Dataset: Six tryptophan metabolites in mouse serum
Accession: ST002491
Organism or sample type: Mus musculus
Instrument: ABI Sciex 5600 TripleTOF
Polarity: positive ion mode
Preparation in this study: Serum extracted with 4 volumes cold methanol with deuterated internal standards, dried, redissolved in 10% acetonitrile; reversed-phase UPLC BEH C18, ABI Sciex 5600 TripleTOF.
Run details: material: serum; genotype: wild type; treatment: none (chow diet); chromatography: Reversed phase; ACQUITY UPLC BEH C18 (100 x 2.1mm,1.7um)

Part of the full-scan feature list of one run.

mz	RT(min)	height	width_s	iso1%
962.787	8.38	2.6e2	26	-
981.600	8.38	2.6e2	39	-
963.402	8.38	2.3e2	18	-
959.993	8.38	2.0e2	16	-
956.589	8.38	1.9e2	28	-
940.982	8.38	1.8e2	16	-
920.554	8.38	1.7e2	16	-
968.989	8.38	1.6e2	21	-
926.562	8.38	1.6e2	39	-
896.542	8.38	1.5e2	23	-
941.178	8.38	1.4e2	18	-
979.595	8.38	1.0e2	21	-
197.116	8.42	1.3e3	10	-
283.151	8.42	1.2e3	13	-
311.146	8.42	1.2e3	8	-
271.154	8.42	6.2e2	8	-
963.196	8.42	5.5e2	13	-
962.994	8.42	4.1e2	13	36
985.399	8.42	3.5e2	21	-
996.945	8.42	3.0e2	13	-
987.600	8.42	2.9e2	28	-
984.771	8.42	2.9e2	18	-
986.592	8.42	2.5e2	31	-
989.812	8.42	2.3e2	21	-
179.106	8.42	2.0e2	16	-
995.280	8.42	2.0e2	16	-
952.582	8.42	2.0e2	26	-
324.059	8.42	1.6e2	18	-
351.014	8.42	1.6e2	13	-
243.101	8.42	1.3e2	13	-
327.177	8.46	7.1e2	13	-
985.616	8.46	3.2e2	13	-
990.607	8.46	2.0e2	23	-
918.772	8.46	1.9e2	13	-
202.216	8.51	6.7e2	8	-
932.072	8.51	1.8e2	23	-
236.938	8.51	1.5e2	41	-
969.596	8.51	1.4e2	16	-
190.932	8.51	1.3e2	47	-
239.125	8.51	1.2e2	21	-
